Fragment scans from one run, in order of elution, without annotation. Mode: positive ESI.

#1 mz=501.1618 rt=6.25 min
79.055 , 51 / 95.050 , 33 / 107.051 , 1000 / 109.030 , 94 / 123.046 , 41 / 139.041 , 40 / 151.041 , 106 / 165.021 , 144 / 177.021 , 213 / 183.031 , 36 / 191.037 , 43 / 195.032 , 251 / 227.074 , 32 / 243.068 , 32 / 255.069 , 74 / 259.063 , 45 / 271.064 , 88 / 289.075 , 31 / 301.075 , 70 / 313.075 , 230 / 395.118 , 273 / 407.118 , 391

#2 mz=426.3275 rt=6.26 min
81.071 , 81 / 91.056 , 52 / 93.071 , 69 / 95.087 , 92 / 105.071 , 114 / 107.087 , 124 / 109.103 , 58 / 119.087 , 132 / 121.103 , 53 / 133.103 , 109 / 145.103 , 109 / 147.119 , 130 / 159.119 , 112 / 161.135 , 91 / 171.119 , 51 / 185.135 , 55 / 199.151 , 70 / 213.167 , 91 / 247.172 , 50 / 337.258 , 62 / 355.268 , 913 / 373.279 , 1000

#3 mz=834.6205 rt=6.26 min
81.071 , 58 / 95.087 , 89 / 105.071 , 72 / 107.087 , 100 / 119.087 , 99 / 121.103 , 52 / 133.103 , 81 / 145.103 , 96 / 147.119 , 96 / 159.119 , 91 / 161.135 , 53 / 185.135 , 49 / 199.151 , 71 / 213.167 , 88 / 227.182 , 46 / 245.157 , 45 / 247.173 , 45 / 337.257 , 52 / 355.268 , 857 / 373.278 , 1000 / 391.289 , 99 / 426.327 , 249

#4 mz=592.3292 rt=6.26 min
120.082 , 63 / 124.078 , 210 / 136.078 , 254 / 136.114 , 27 / 138.093 , 69 / 164.073 , 232 / 165.076 , 32 / 180.104 , 1000 / 181.108 , 33 / 211.126 , 83 / 212.131 , 31 / 225.142 , 69 / 226.145 , 30 / 283.147 , 33 / 285.163 , 55 / 303.174 , 437 / 343.170 , 774 / 344.174 , 577 / 466.240 , 36 / 467.244 , 59 / 468.255 , 102 / 592.328 , 402

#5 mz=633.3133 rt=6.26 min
100.855 , 62 / 105.071 , 81 / 108.896 , 61 / 151.813 , 64 / 173.097 , 64 / 208.077 , 63 / 230.143 , 65 / 329.130 , 298 / 331.145 , 134 / 341.131 , 260 / 343.151 , 70 / 432.857 , 102 / 633.312 , 1000

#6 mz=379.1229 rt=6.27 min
55.019 , 24 / 79.019 , 12 / 79.055 , 21 / 92.999 , 10 / 93.071 , 11 / 97.030 , 17 / 107.051 , 217 / 119.051 , 16 / 121.066 , 26 / 123.010 , 18 / 137.026 , 15 / 141.021 , 39 / 147.046 , 70 / 153.020 , 113 / 165.021 , 1000 / 183.031 , 296 / 191.037 , 22 / 243.068 , 11 / 273.079 , 272 / 273.109 , 16 / 285.080 , 611 / 379.124 , 23

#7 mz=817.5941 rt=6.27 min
79.055 , 62 / 81.071 , 112 / 93.071 , 87 / 95.087 , 111 / 105.071 , 121 / 107.087 , 127 / 109.103 , 62 / 119.087 , 135 / 121.103 , 62 / 133.103 , 117 / 145.103 , 151 / 147.119 , 102 / 159.119 , 131 / 171.119 , 57 / 185.135 , 65 / 199.151 , 85 / 213.166 , 107 / 227.146 , 58 / 247.174 , 67 / 337.257 , 64 / 355.268 , 1000 / 373.278 , 992

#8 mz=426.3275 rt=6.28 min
81.071 , 195 / 93.071 , 141 / 95.087 , 176 / 105.071 , 142 / 107.087 , 169 / 109.103 , 97 / 119.087 , 177 / 121.103 , 87 / 133.066 , 137 / 133.103 , 112 / 145.104 , 136 / 146.107 , 99 / 147.119 , 117 / 159.119 , 101 / 160.122 , 94 / 165.093 , 323 / 214.170 , 111 / 355.266 , 158 / 356.271 , 813 / 357.274 , 1000 / 374.282 , 579 / 375.285 , 787

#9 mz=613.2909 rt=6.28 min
81.071 , 97 / 95.087 , 119 / 105.071 , 87 / 107.087 , 146 / 119.087 , 91 / 126.024 , 723 / 145.103 , 96 / 157.103 , 111 / 159.119 , 151 / 171.120 , 93 / 185.135 , 92 / 199.151 , 143 / 208.067 , 123 / 209.135 , 229 / 213.167 , 104 / 227.147 , 142 / 319.247 , 206 / 337.257 , 314 / 462.273 , 1000 / 480.284 , 566 / 498.295 , 411 / 516.306 , 171

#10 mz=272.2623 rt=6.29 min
55.055 , 98 / 56.051 , 137 / 57.071 , 77 / 58.030 , 31 / 67.055 , 94 / 69.071 , 107 / 71.087 , 16 / 79.055 , 47 / 81.071 , 76 / 82.066 , 61 / 83.087 , 56 / 85.102 , 20 / 93.071 , 42 / 95.087 , 89 / 97.103 , 25 / 109.103 , 26 / 121.102 , 24 / 135.118 , 19 / 183.176 , 23 / 224.241 , 131 / 236.240 , 85 / 254.251 , 1000

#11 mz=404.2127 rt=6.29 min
55.019 , 11 / 55.055 , 18 / 57.035 , 29 / 61.030 , 17 / 69.035 , 152 / 71.050 , 13 / 79.055 , 19 / 81.035 , 29 / 83.050 , 46 / 85.030 , 38 / 91.056 , 32 / 93.071 , 197 / 99.045 , 20 / 105.071 , 1000 / 111.046 , 40 / 119.051 , 18 / 121.067 , 385 / 129.056 , 44 / 147.067 , 52 / 267.127 , 50 / 387.187 , 30

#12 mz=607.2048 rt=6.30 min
81.035 , 46 / 95.051 , 61 / 107.051 , 1000 / 109.030 , 88 / 123.046 , 58 / 151.041 , 153 / 153.020 , 43 / 165.021 , 253 / 177.021 , 224 / 183.032 , 68 / 191.037 , 45 / 195.032 , 302 / 207.031 , 44 / 213.094 , 356 / 255.067 , 43 / 271.064 , 85 / 301.076 , 199 / 313.075 , 243 / 365.105 , 94 / 395.117 , 177 / 407.118 , 398 / 501.164 , 54

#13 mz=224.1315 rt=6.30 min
56.943 , 20 / 58.066 , 150 / 60.082 , 90 / 77.040 , 38 / 79.055 , 219 / 91.055 , 164 / 93.071 , 721 / 95.051 , 47 / 103.056 , 39 / 105.046 , 39 / 113.965 , 86 / 119.051 , 82 / 121.067 , 268 / 141.961 , 37 / 150.029 , 32 / 155.977 , 27 / 156.984 , 19 / 159.972 , 47 / 165.057 , 375 / 177.959 , 20 / 200.975 , 38 / 224.131 , 1000

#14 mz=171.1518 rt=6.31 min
55.055 , 257 / 67.089 , 31 / 72.045 , 994 / 73.970 , 34 / 83.087 , 284 / 89.072 , 826 / 100.114 , 47 / 171.152 , 1000

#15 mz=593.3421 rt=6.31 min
96.082 , 25 / 120.083 , 43 / 121.090 , 25 / 124.078 , 206 / 136.078 , 66 / 138.093 , 60 / 164.073 , 68 / 166.089 , 15 / 180.104 , 1000 / 211.126 , 34 / 212.134 , 29 / 225.142 , 39 / 270.141 , 31 / 271.148 , 20 / 283.147 , 17 / 285.164 , 94 / 303.175 , 486 / 343.169 , 173 / 344.177 , 268 / 468.256 , 89 / 469.263 , 22 / 593.341 , 213

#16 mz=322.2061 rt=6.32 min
95.087 , 12 / 105.071 , 20 / 110.988 , 10 / 123.082 , 26 / 135.082 , 74 / 145.103 , 21 / 147.083 , 13 / 151.077 , 306 / 163.078 , 49 / 163.114 , 49 / 173.099 , 41 / 176.086 , 32 / 191.109 , 1000 / 203.148 , 12 / 221.128 , 11 / 232.157 , 13 / 305.179 , 221

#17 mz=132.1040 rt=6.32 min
69.071 , 66 / 79.000 , 13 / 79.998 , 11 / 86.098 , 1000 / 88.005 , 228 / 89.003 , 142 / 97.011 , 98 / 98.009 , 64 / 100.015 , 13 / 115.966 , 43 / 116.973 , 14 / 117.961 , 22 / 118.969 , 12 / 132.104 , 25

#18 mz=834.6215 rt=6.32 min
81.071 , 87 / 93.071 , 47 / 95.087 , 62 / 105.071 , 78 / 107.087 , 67 / 119.087 , 98 / 121.103 , 42 / 131.088 , 50 / 133.104 , 58 / 145.103 , 79 / 159.119 , 104 / 171.118 , 43 / 199.151 , 58 / 213.167 , 68 / 253.800 , 41 / 322.941 , 45 / 355.268 , 1000 / 373.278 , 649 / 391.288 , 68 / 426.328 , 247 / 429.668 , 43 / 634.501 , 45

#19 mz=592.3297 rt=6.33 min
67.056 , 33 / 81.071 , 27 / 93.071 , 31 / 95.087 , 37 / 124.077 , 33 / 136.078 , 197 / 137.081 , 34 / 164.073 , 185 / 165.076 , 51 / 180.105 , 100 / 211.125 , 94 / 220.816 , 29 / 225.142 , 89 / 269.131 , 33 / 283.146 , 28 / 299.142 , 41 / 343.170 , 1000 / 344.173 , 517 / 466.240 , 41 / 467.244 , 95 / 468.254 , 36 / 592.329 , 408

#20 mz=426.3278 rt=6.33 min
81.071 , 64 / 93.071 , 52 / 95.087 , 83 / 105.071 , 90 / 107.087 , 78 / 119.087 , 79 / 121.103 , 43 / 131.088 , 58 / 133.103 , 77 / 135.119 , 42 / 145.103 , 104 / 147.119 , 63 / 157.104 , 63 / 159.119 , 95 / 185.135 , 68 / 199.151 , 57 / 213.167 , 96 / 239.183 , 43 / 319.245 , 48 / 337.257 , 72 / 355.268 , 1000 / 373.279 , 563

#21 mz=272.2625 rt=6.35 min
55.055 , 117 / 56.050 , 144 / 57.071 , 87 / 67.055 , 102 / 69.071 , 98 / 79.055 , 36 / 81.071 , 86 / 82.066 , 51 / 83.087 , 91 / 86.061 , 17 / 93.071 , 46 / 95.087 , 60 / 96.082 , 20 / 107.087 , 21 / 109.103 , 41 / 121.103 , 34 / 132.936 , 18 / 183.177 , 27 / 224.240 , 125 / 236.241 , 78 / 254.251 , 1000 / 267.895 , 17

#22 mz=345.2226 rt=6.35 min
55.055 , 47 / 118.066 , 38 / 123.057 , 45 / 144.046 , 33 / 146.062 , 249 / 147.057 , 233 / 161.073 , 73 / 162.057 , 39 / 170.062 , 78 / 172.041 , 49 / 184.078 , 136 / 185.074 , 71 / 187.088 , 34 / 198.095 , 32 / 199.089 , 98 / 201.069 , 38 / 206.072 , 66 / 216.069 , 41 / 219.079 , 94 / 284.205 , 205 / 285.200 , 657 / 345.222 , 1000

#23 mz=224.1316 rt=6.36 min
56.943 , 34 / 58.066 , 147 / 60.082 , 103 / 77.040 , 22 / 79.055 , 242 / 91.056 , 180 / 93.071 , 703 / 95.051 , 55 / 103.056 , 19 / 105.046 , 33 / 113.965 , 103 / 119.051 , 75 / 121.067 , 214 / 131.976 , 30 / 141.961 , 67 / 155.977 , 47 / 156.985 , 18 / 159.971 , 56 / 165.057 , 402 / 177.959 , 35 / 200.976 , 54 / 224.131 , 1000

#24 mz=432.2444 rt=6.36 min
55.055 , 38 / 57.034 , 27 / 67.055 , 26 / 69.034 , 82 / 69.071 , 24 / 81.071 , 33 / 83.050 , 27 / 85.030 , 24 / 91.056 , 22 / 93.071 , 131 / 95.087 , 59 / 97.103 , 27 / 105.071 , 1000 / 111.045 , 39 / 119.051 , 23 / 119.088 , 57 / 121.067 , 279 / 159.119 , 32 / 267.126 , 26 / 304.763 , 28 / 387.186 , 34 / 397.314 , 35

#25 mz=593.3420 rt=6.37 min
55.055 , 35 / 83.087 , 36 / 121.090 , 41 / 136.078 , 105 / 164.073 , 120 / 180.105 , 175 / 211.126 , 162 / 212.133 , 90 / 225.142 , 128 / 269.134 , 44 / 270.139 , 79 / 271.148 , 67 / 283.148 , 61 / 285.164 , 384 / 301.159 , 28 / 303.175 , 78 / 343.170 , 524 / 344.177 , 1000 / 345.180 , 61 / 468.254 , 157 / 469.264 , 105 / 593.341 , 854

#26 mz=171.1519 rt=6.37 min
55.055 , 250 / 59.066 , 27 / 61.975 , 35 / 67.907 , 29 / 72.045 , 1000 / 83.087 , 376 / 89.072 , 881 / 100.114 , 71 / 144.051 , 40 / 171.152 , 954

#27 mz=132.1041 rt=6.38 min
69.071 , 77 / 86.098 , 1000 / 88.005 , 207 / 89.003 , 124 / 97.011 , 95 / 98.008 , 59 / 115.966 , 38 / 116.974 , 11 / 117.961 , 18 / 118.969 , 12 / 132.104 , 16

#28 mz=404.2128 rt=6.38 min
55.055 , 31 / 57.035 , 29 / 67.055 , 15 / 69.035 , 153 / 79.055 , 23 / 81.035 , 26 / 81.071 , 19 / 83.050 , 48 / 85.030 , 36 / 91.056 , 30 / 93.071 , 164 / 95.087 , 20 / 97.066 , 21 / 105.071 , 1000 / 111.046 , 37 / 119.051 , 33 / 121.067 , 371 / 129.056 , 42 / 147.067 , 39 / 163.865 , 15 / 267.127 , 38 / 387.186 , 31

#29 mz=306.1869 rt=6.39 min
62.066 , 24 / 68.004 , 25 / 93.071 , 25 / 95.087 , 49 / 105.974 , 29 / 107.051 , 40 / 109.103 , 35 / 122.074 , 46 / 123.082 , 81 / 126.106 , 71 / 150.069 , 193 / 151.078 , 1000 / 152.086 , 39 / 162.070 , 114 / 164.086 , 54 / 190.102 , 32 / 191.109 , 149 / 192.113 , 30 / 254.991 , 27 / 270.162 , 60 / 288.176 , 100 / 306.186 , 521

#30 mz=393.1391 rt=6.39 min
65.039 , 54 / 68.998 , 39 / 79.055 , 54 / 81.071 , 45 / 91.056 , 47 / 95.050 , 40 / 95.087 , 44 / 105.071 , 40 / 107.051 , 204 / 119.051 , 57 / 121.030 , 137 / 133.103 , 48 / 147.046 , 204 / 149.025 , 245 / 167.036 , 363 / 179.036 , 1000 / 195.189 , 55 / 197.047 , 246 / 287.096 , 262 / 299.095 , 206 / 356.270 , 72 / 393.139 , 217

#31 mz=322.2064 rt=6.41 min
57.035 , 34 / 135.082 , 80 / 143.024 , 35 / 151.078 , 295 / 163.114 , 53 / 173.099 , 57 / 182.873 , 35 / 189.815 , 40 / 191.109 , 1000 / 305.179 , 249

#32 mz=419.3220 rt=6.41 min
57.071 , 489 / 67.055 , 45 / 71.087 , 1000 / 81.071 , 56 / 85.102 , 560 / 95.087 , 47 / 105.071 , 61 / 109.103 , 47 / 127.150 , 73 / 149.026 , 748 / 161.135 , 46 / 175.150 , 43 / 242.019 , 49 / 331.804 , 52 / 345.152 , 53 / 401.348 , 105

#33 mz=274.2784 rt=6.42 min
55.055 , 91 / 57.071 , 70 / 60.045 , 676 / 64.968 , 40 / 67.055 , 90 / 70.066 , 80 / 71.050 , 47 / 81.071 , 142 / 83.086 , 67 / 88.077 , 61 / 95.087 , 149 / 106.088 , 73 / 109.103 , 82 / 215.997 , 49 / 226.256 , 105 / 238.257 , 64 / 239.161 , 56 / 256.267 , 635 / 274.278 , 1000

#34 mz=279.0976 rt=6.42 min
55.055 , 29 / 57.071 , 31 / 67.055 , 68 / 67.933 , 19 / 81.071 , 105 / 91.055 , 30 / 95.087 , 114 / 105.071 , 29 / 123.119 , 27 / 149.025 , 545 / 173.054 , 52 / 201.049 , 302 / 219.060 , 451 / 241.120 , 24 / 279.097 , 1000

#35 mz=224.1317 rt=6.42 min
53.040 , 32 / 58.066 , 147 / 60.082 , 90 / 72.938 , 32 / 77.040 , 40 / 79.055 , 232 / 91.055 , 168 / 93.071 , 691 / 95.051 , 54 / 97.970 , 25 / 103.056 , 34 / 105.046 , 46 / 113.965 , 99 / 119.051 , 77 / 121.067 , 200 / 141.961 , 75 / 155.977 , 60 / 159.972 , 77 / 165.057 , 357 / 177.959 , 29 / 200.975 , 58 / 224.131 , 1000

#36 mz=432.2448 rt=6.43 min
55.055 , 33 / 67.055 , 35 / 69.035 , 73 / 79.055 , 30 / 81.071 , 45 / 84.909 , 27 / 85.030 , 32 / 93.071 , 106 / 95.087 , 31 / 104.045 , 26 / 105.071 , 1000 / 107.087 , 48 / 109.066 , 26 / 109.103 , 37 / 119.087 , 26 / 119.891 , 29 / 121.066 , 207 / 145.102 , 31 / 147.067 , 54 / 271.982 , 29 / 387.185 , 59 / 397.315 , 37

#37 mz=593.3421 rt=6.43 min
55.055 , 59 / 83.087 , 40 / 120.082 , 27 / 124.078 , 29 / 136.078 , 133 / 164.073 , 113 / 180.104 , 93 / 211.126 , 134 / 212.134 , 68 / 225.142 , 117 / 269.131 , 40 / 270.140 , 55 / 271.148 , 103 / 283.148 , 55 / 285.164 , 357 / 303.176 , 46 / 343.170 , 557 / 344.177 , 1000 / 345.178 , 52 / 468.256 , 121 / 469.266 , 98 / 593.341 , 858

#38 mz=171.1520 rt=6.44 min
55.055 , 227 / 58.088 , 30 / 72.045 , 964 / 72.082 , 33 / 81.071 , 33 / 83.051 , 29 / 83.087 , 311 / 89.072 , 915 / 100.113 , 117 / 171.152 , 1000

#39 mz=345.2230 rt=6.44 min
55.055 , 45 / 118.067 , 97 / 146.062 , 308 / 147.057 , 264 / 160.066 , 45 / 161.073 , 102 / 162.058 , 73 / 170.062 , 59 / 172.041 , 86 / 173.074 , 51 / 184.078 , 144 / 185.074 , 95 / 187.089 , 45 / 199.089 , 99 / 201.069 , 56 / 205.063 , 45 / 206.072 , 131 / 216.068 , 74 / 219.079 , 155 / 284.206 , 269 / 285.201 , 788 / 345.222 , 1000

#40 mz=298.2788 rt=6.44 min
55.055 , 170 / 56.051 , 183 / 57.071 , 32 / 60.045 , 43 / 67.055 , 106 / 68.051 , 26 / 69.071 , 82 / 79.055 , 73 / 81.071 , 121 / 82.066 , 75 / 83.050 , 41 / 83.087 , 62 / 91.056 , 29 / 93.071 , 59 / 95.087 , 108 / 105.071 , 30 / 109.103 , 31 / 121.103 , 39 / 250.257 , 59 / 262.257 , 40 / 267.927 , 31 / 280.267 , 1000

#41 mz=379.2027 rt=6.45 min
55.055 , 120 / 67.055 , 156 / 69.071 , 113 / 71.014 , 112 / 71.087 , 123 / 79.055 , 288 / 81.071 , 125 / 85.103 , 188 / 91.056 , 348 / 93.071 , 255 / 95.087 , 209 / 99.082 , 123 / 105.071 , 389 / 107.051 , 152 / 107.087 , 167 / 113.098 , 215 / 119.018 , 235 / 131.088 , 113 / 247.173 , 116 / 313.188 , 144 / 361.193 , 134 / 379.202 , 1000

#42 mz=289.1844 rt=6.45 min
57.035 , 633 / 85.066 , 166 / 99.082 , 118 / 107.087 , 99 / 109.103 , 71 / 113.098 , 280 / 137.098 , 313 / 149.098 , 165 / 165.093 , 614 / 171.119 , 103 / 174.106 , 175 / 175.114 , 104 / 189.094 , 190 / 189.130 , 260 / 199.114 , 104 / 202.102 , 226 / 205.125 , 293 / 217.125 , 1000 / 256.148 , 69 / 261.152 , 71 / 271.173 , 302 / 289.184 , 362

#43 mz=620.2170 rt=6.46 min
64.979 , 19 / 119.087 , 20 / 147.876 , 22 / 373.739 , 21 / 464.289 , 25 / 472.136 , 28 / 487.165 , 76 / 501.183 , 31 / 502.189 , 135 / 546.178 , 41 / 561.204 , 292 / 620.216 , 1000

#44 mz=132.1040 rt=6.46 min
69.071 , 56 / 79.000 , 20 / 86.098 , 1000 / 88.006 , 289 / 89.003 , 153 / 97.011 , 133 / 98.009 , 73 / 115.966 , 49 / 116.974 , 21 / 117.961 , 22 / 132.104 , 28

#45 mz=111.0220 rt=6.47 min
70.066 , 111 / 79.000 , 60 / 83.062 , 44 / 88.005 , 1000 / 93.046 , 50 / 97.011 , 490

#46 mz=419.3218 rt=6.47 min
53.072 , 43 / 57.071 , 609 / 67.055 , 58 / 71.087 , 1000 / 85.102 , 590 / 93.071 , 68 / 95.087 , 65 / 126.023 , 63 / 127.150 , 75 / 149.025 , 985 / 162.209 , 46 / 182.827 , 56 / 258.174 , 58 / 376.263 , 78

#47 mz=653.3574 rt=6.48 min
55.055 , 65 / 81.071 , 156 / 93.071 , 100 / 105.071 , 163 / 119.087 , 124 / 126.024 , 607 / 145.103 , 67 / 157.103 , 103 / 159.119 , 140 / 183.119 , 90 / 185.135 , 102 / 199.151 , 89 / 208.067 , 79 / 209.135 , 236 / 211.151 , 76 / 213.167 , 86 / 227.146 , 169 / 319.247 , 133 / 337.257 , 225 / 462.273 , 1000 / 480.282 , 89 / 498.298 , 96

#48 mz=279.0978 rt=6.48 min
55.055 , 41 / 67.055 , 151 / 81.071 , 148 / 93.071 , 31 / 95.087 , 120 / 95.117 , 25 / 98.131 , 29 / 109.103 , 39 / 149.025 , 553 / 160.062 , 23 / 173.055 , 53 / 201.049 , 295 / 203.846 , 24 / 219.060 , 402 / 222.866 , 23 / 279.097 , 1000

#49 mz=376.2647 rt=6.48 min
57.071 , 396 / 69.071 , 15 / 81.071 , 17 / 95.087 , 16 / 107.087 , 22 / 125.073 , 30 / 126.057 , 22 / 191.120 , 19 / 208.147 , 19 / 209.131 , 89 / 218.132 , 44 / 219.116 , 25 / 248.809 , 15 / 275.179 , 49 / 292.206 , 72 / 293.190 , 83 / 302.191 , 159 / 376.264 , 1000

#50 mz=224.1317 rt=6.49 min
53.040 , 25 / 58.066 , 138 / 60.082 , 75 / 72.938 , 28 / 73.066 , 26 / 77.040 , 25 / 79.055 , 245 / 91.055 , 174 / 93.071 , 742 / 95.050 , 49 / 105.046 , 47 / 113.965 , 122 / 119.051 , 72 / 121.067 , 251 / 131.976 , 30 / 141.961 , 84 / 155.977 , 49 / 159.971 , 73 / 165.057 , 399 / 177.958 , 28 / 200.975 , 41 / 224.131 , 1000

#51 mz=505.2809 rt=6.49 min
58.996 , 233 / 67.055 , 328 / 76.023 , 1000 / 79.055 , 358 / 81.071 , 361 / 91.056 , 508 / 93.071 , 305 / 95.087 , 286 / 105.071 , 361 / 107.087 , 211 / 116.018 , 497 / 117.072 , 367 / 119.087 , 318 / 129.072 , 288 / 131.087 , 329 / 133.103 , 212 / 143.087 , 180 / 144.013 , 264 / 145.103 , 182 / 159.119 , 167 / 162.024 , 967 / 179.051 , 963

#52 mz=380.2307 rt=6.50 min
55.055 , 33 / 67.055 , 43 / 69.071 , 230 / 75.027 , 664 / 81.071 , 66 / 92.054 , 195 / 93.071 , 37 / 95.087 , 103 / 111.118 , 90 / 123.082 , 108 / 135.083 , 39 / 139.114 , 71 / 151.077 , 1000 / 177.093 , 72 / 191.109 , 366 / 203.109 , 58 / 205.126 , 36 / 230.160 , 471 / 242.160 , 70 / 271.173 , 110 / 289.184 , 62 / 380.231 , 265

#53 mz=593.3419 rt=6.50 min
55.055 , 53 / 83.087 , 33 / 95.087 , 28 / 121.091 , 60 / 136.077 , 144 / 164.073 , 118 / 180.104 , 117 / 211.126 , 155 / 212.134 , 70 / 225.141 , 114 / 269.132 , 51 / 270.140 , 59 / 271.148 , 66 / 283.148 , 42 / 285.164 , 356 / 303.176 , 40 / 343.170 , 515 / 344.177 , 1000 / 345.180 , 75 / 468.258 , 130 / 469.261 , 114 / 593.341 , 790

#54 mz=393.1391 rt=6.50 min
57.071 , 223 / 107.051 , 42 / 121.030 , 17 / 125.073 , 18 / 126.057 , 26 / 147.046 , 26 / 149.025 , 35 / 167.036 , 44 / 179.036 , 211 / 197.047 , 41 / 208.148 , 13 / 209.131 , 58 / 218.132 , 25 / 275.179 , 43 / 287.095 , 78 / 292.206 , 40 / 293.190 , 51 / 299.095 , 125 / 302.190 , 92 / 376.264 , 1000 / 393.138 , 15

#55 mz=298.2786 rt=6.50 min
53.040 , 27 / 55.055 , 170 / 56.050 , 149 / 60.045 , 28 / 67.055 , 142 / 69.071 , 121 / 79.055 , 76 / 81.071 , 135 / 82.066 , 68 / 83.087 , 47 / 91.055 , 49 / 93.071 , 68 / 95.087 , 106 / 105.072 , 39 / 107.088 , 33 / 109.103 , 50 / 133.067 , 33 / 134.070 , 66 / 179.036 , 36 / 250.256 , 110 / 262.257 , 92 / 280.267 , 1000

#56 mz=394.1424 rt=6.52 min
57.071 , 326 / 107.051 , 109 / 121.030 , 52 / 147.046 , 65 / 149.026 , 95 / 167.036 , 127 / 179.036 , 573 / 180.040 , 226 / 197.047 , 136 / 198.051 , 64 / 209.132 , 80 / 275.177 , 44 / 287.095 , 187 / 288.099 , 193 / 292.206 , 49 / 293.188 , 40 / 299.096 , 273 / 300.099 , 318 / 302.191 , 95 / 303.193 , 43 / 376.264 , 1000 / 377.267 , 662

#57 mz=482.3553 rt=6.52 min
67.055 , 135 / 79.055 , 130 / 81.071 , 172 / 93.071 , 164 / 95.087 , 230 / 105.071 , 178 / 107.087 , 221 / 109.103 , 120 / 119.087 , 149 / 121.103 , 138 / 133.103 , 135 / 145.103 , 174 / 147.119 , 127 / 149.098 , 142 / 151.078 , 116 / 157.104 , 135 / 159.119 , 201 / 171.119 , 138 / 213.166 , 221 / 253.199 , 149 / 411.295 , 1000 / 429.306 , 922

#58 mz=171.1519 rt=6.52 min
55.055 , 240 / 72.045 , 1000 / 83.087 , 277 / 89.072 , 963 / 100.114 , 67 / 107.088 , 32 / 148.879 , 43 / 156.997 , 35 / 171.152 , 917

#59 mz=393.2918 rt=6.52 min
57.071 , 131 / 95.051 , 31 / 107.051 , 176 / 119.051 , 20 / 121.030 , 64 / 147.046 , 112 / 149.025 , 135 / 167.036 , 192 / 179.036 , 1000 / 180.040 , 48 / 197.047 , 191 / 205.053 , 20 / 209.132 , 36 / 275.178 , 24 / 287.095 , 366 / 288.098 , 30 / 292.205 , 30 / 293.190 , 30 / 299.095 , 587 / 300.098 , 41 / 302.190 , 52 / 376.264 , 652

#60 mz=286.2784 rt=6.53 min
55.055 , 120 / 56.051 , 125 / 57.071 , 66 / 58.030 , 33 / 60.046 , 24 / 67.055 , 100 / 69.071 , 101 / 71.087 , 26 / 79.055 , 59 / 81.071 , 93 / 82.066 , 44 / 83.087 , 56 / 86.061 , 25 / 93.071 , 66 / 95.087 , 85 / 97.103 , 39 / 109.103 , 41 / 121.102 , 25 / 197.193 , 22 / 238.257 , 118 / 250.256 , 82 / 268.267 , 1000

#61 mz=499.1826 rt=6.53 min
55.019 , 48 / 67.055 , 47 / 81.071 , 63 / 93.072 , 49 / 95.051 , 79 / 95.087 , 54 / 107.051 , 59 / 107.087 , 44 / 109.103 , 50 / 121.067 , 46 / 121.103 , 49 / 123.046 , 66 / 126.023 , 57 / 151.077 , 79 / 179.037 , 268 / 191.037 , 1000 / 197.046 , 44 / 209.047 , 291 / 285.080 , 149 / 299.096 , 127 / 311.095 , 239 / 405.139 , 667

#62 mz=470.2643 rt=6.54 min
69.071 , 110 / 79.055 , 68 / 81.071 , 124 / 83.087 , 47 / 93.071 , 56 / 95.087 , 128 / 105.071 , 51 / 107.087 , 67 / 108.013 , 63 / 109.066 , 84 / 109.102 , 60 / 121.067 , 49 / 126.024 , 1000 / 133.103 , 45 / 135.082 , 42 / 137.062 , 848 / 163.078 , 146 / 177.093 , 585 / 191.109 , 176 / 334.207 , 40 / 345.249 , 138 / 470.263 , 84

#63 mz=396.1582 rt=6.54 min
79.055 , 68 / 81.071 , 58 / 91.056 , 66 / 93.071 , 43 / 95.087 , 43 / 105.071 , 41 / 107.051 , 1000 / 108.054 , 369 / 153.057 , 169 / 154.060 , 55 / 177.057 , 175 / 178.060 , 110 / 183.068 , 85 / 184.071 , 56 / 195.068 , 293 / 196.071 , 190 / 289.111 , 106 / 290.114 , 159 / 301.111 , 241 / 302.115 , 385 / 361.198 , 46 / 379.201 , 82

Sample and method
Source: Mus musculus
Acquired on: Q Exactive
Data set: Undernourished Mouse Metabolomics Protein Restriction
